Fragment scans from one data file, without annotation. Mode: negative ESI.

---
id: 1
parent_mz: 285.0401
mz_array: [145.029]
intensity_array: [100]

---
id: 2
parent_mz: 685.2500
mz_array: [145.029]
intensity_array: [100]

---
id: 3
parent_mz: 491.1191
mz_array: [183.029]
intensity_array: [100]

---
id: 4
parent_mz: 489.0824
mz_array: [145.029]
intensity_array: [100]

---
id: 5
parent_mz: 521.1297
mz_array: [145.029,173.024]
intensity_array: [100,34]

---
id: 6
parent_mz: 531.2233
mz_array: [145.029]
intensity_array: [100]

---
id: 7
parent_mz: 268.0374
mz_array: [268.037]
intensity_array: [100]

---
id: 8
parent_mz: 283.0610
mz_array: [268.037,283.061]
intensity_array: [58,100]

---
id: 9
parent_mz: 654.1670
mz_array: [173.024,268.038,283.061,284.064]
intensity_array: [4,69,100,7]

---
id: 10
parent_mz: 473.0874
mz_array: [173.024]
intensity_array: [100]

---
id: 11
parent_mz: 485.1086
mz_array: [173.024]
intensity_array: [100]

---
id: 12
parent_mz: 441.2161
mz_array: [167.050,195.045,210.032,211.039,221.060,249.055,293.045,321.040,339.051]
intensity_array: [17,6,13,54,14,17,23,3,100]

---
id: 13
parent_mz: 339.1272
mz_array: [167.050,173.024,183.045,195.045,210.032,211.040,221.060,223.040,249.055,293.045,321.040]
intensity_array: [33,2,8,13,26,100,30,6,34,43,9]

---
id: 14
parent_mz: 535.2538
mz_array: [167.050,183.045,195.045,210.032,211.040,221.060,223.040,249.055,293.045,321.040,339.051]
intensity_array: [17,4,7,14,52,16,3,18,22,5,100]

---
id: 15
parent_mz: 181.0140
mz_array: [107.013,111.008,137.024,153.019,165.019,178.998,181.014]
intensity_array: [11,6,17,100,27,4,6]

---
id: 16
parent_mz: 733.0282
mz_array: [167.050,183.045,195.045,210.032,211.040,221.060,223.040,249.055,293.045,321.040,339.051,733.028]
intensity_array: [17,4,7,14,52,16,3,18,22,5,100,17]

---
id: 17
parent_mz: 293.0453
mz_array: [145.029,167.050,183.045,195.045,210.032,211.039,221.060,223.040,249.055,293.045]
intensity_array: [23,34,5,12,25,100,30,4,36,44]

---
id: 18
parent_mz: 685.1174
mz_array: [167.050,183.045,195.045,210.032,211.039,221.060,223.040,249.055,293.045,321.040,339.051]
intensity_array: [19,4,8,14,52,17,2,19,24,5,100]

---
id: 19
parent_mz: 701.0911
mz_array: [167.050,183.045,195.045,210.032,211.040,221.060,223.040,249.055,293.045,321.040,339.051]
intensity_array: [17,4,7,14,52,16,3,18,22,5,100]

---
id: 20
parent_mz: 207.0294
mz_array: [145.029]
intensity_array: [100]

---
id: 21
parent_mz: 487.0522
mz_array: [145.029]
intensity_array: [100]

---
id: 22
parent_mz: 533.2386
mz_array: [285.040]
intensity_array: [100]

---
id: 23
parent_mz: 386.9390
mz_array: [114.988,158.978,272.959]
intensity_array: [100,74,23]

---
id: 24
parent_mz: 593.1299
mz_array: [285.040]
intensity_array: [100]

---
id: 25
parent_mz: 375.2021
mz_array: [173.024]
intensity_array: [100]

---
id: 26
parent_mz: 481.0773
mz_array: [145.029]
intensity_array: [100]

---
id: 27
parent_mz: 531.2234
mz_array: [145.029]
intensity_array: [100]

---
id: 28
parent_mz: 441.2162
mz_array: [349.034,350.043,365.066,441.216]
intensity_array: [1,5,5,100]

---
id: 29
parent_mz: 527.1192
mz_array: [350.042,365.066,441.216,442.219]
intensity_array: [5,5,100,5]

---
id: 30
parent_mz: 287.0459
mz_array: [132.021,133.029,134.032,145.029,151.003,173.024,175.040,199.040,285.040]
intensity_array: [12,100,6,3,3,3,6,3,10]

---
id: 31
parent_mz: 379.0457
mz_array: [173.024]
intensity_array: [100]

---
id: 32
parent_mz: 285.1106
mz_array: [132.021,133.029,134.032,145.029,151.003,173.024,175.040,199.040]
intensity_array: [12,100,6,3,3,3,6,3]

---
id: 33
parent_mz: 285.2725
mz_array: [132.021,133.029,134.032,145.029,151.003,175.040,199.040]
intensity_array: [12,100,6,3,3,6,3]

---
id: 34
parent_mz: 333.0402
mz_array: [132.021,133.029,134.032,145.029,151.003,173.024,175.040,199.040,285.040]
intensity_array: [12,100,6,3,3,3,6,3,10]

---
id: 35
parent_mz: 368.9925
mz_array: [132.021,133.029,134.032,145.029,151.003,175.040,199.040,285.040]
intensity_array: [12,100,6,3,3,5,3,10]

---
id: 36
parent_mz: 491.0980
mz_array: [132.021,133.029,134.032,145.029,151.003,173.024,175.040,199.040,285.040]
intensity_array: [12,100,6,3,3,3,5,3,10]

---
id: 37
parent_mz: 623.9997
mz_array: [132.021,133.029,134.032,145.029,151.003,173.024,175.040,199.040,285.040,624.000]
intensity_array: [12,100,6,3,3,3,6,3,10,11]

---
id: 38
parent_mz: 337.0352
mz_array: [263.034]
intensity_array: [100]

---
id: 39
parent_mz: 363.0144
mz_array: [263.035,285.040]
intensity_array: [3,100]

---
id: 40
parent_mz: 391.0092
mz_array: [263.035,285.040]
intensity_array: [3,100]

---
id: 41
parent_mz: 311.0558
mz_array: [145.029]
intensity_array: [100]

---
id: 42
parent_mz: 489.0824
mz_array: [173.024,350.042]
intensity_array: [100,14]

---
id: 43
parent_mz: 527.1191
mz_array: [173.024,349.035,350.042]
intensity_array: [100,5,20]

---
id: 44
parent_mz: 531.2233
mz_array: [173.024,350.042]
intensity_array: [100,16]

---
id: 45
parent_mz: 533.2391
mz_array: [145.029]
intensity_array: [100]

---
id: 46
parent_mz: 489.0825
mz_array: [173.024]
intensity_array: [100]

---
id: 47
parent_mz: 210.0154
mz_array: [107.013,111.008,137.024,153.019,165.019,178.998,181.014,183.029]
intensity_array: [11,6,17,100,27,4,6,3]

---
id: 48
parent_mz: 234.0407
mz_array: [107.013,111.008,137.024,153.019,165.019,178.998,181.014,209.008]
intensity_array: [9,5,14,100,27,3,6,2]

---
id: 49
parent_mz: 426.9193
mz_array: [114.988,158.978,272.959]
intensity_array: [100,76,23]

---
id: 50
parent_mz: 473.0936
mz_array: [107.013,111.008,137.024,153.019,165.019,178.998,181.014,183.029,209.009]
intensity_array: [9,5,15,100,24,4,6,3,2]

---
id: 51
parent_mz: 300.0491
mz_array: [107.013,111.008,137.024,153.019,165.019,178.998,181.014,183.029,209.009]
intensity_array: [11,6,17,100,27,4,8,3,2]

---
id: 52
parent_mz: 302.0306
mz_array: [107.013,111.008,137.024,153.019,165.019,178.998,181.014,209.008]
intensity_array: [9,5,14,100,27,3,6,2]

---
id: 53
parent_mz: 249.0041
mz_array: [107.013,111.008,137.024,153.019,165.019,178.998,181.014,183.029,209.009]
intensity_array: [11,6,17,100,27,4,6,3,2]

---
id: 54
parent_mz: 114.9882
mz_array: [114.988]
intensity_array: [100]

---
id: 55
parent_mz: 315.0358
mz_array: [107.013,111.008,137.024,153.019,165.019,178.998,181.014,183.029,209.009]
intensity_array: [11,6,17,100,27,4,6,3,2]

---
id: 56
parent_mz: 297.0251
mz_array: [107.013,111.008,137.024,153.019,165.019,178.998,181.014,183.029,209.009]
intensity_array: [11,6,17,100,27,4,8,3,2]

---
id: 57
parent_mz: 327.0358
mz_array: [107.013,111.008,137.024,153.019,165.019,178.998,181.014,183.029,209.009]
intensity_array: [11,6,17,100,27,4,6,3,2]

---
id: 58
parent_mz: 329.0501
mz_array: [107.013,111.008,137.024,153.019,165.019,178.998,181.014,183.029,209.009]
intensity_array: [11,6,17,100,27,4,8,3,2]

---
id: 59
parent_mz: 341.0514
mz_array: [107.013,111.008,137.024,153.019,165.019,178.998,181.014,183.029,209.009]
intensity_array: [11,6,17,100,27,4,8,3,2]

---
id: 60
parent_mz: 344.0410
mz_array: [107.013,111.008,137.024,153.019,165.019,178.998,181.014,183.029,209.009]
intensity_array: [11,6,17,100,27,4,8,3,2]
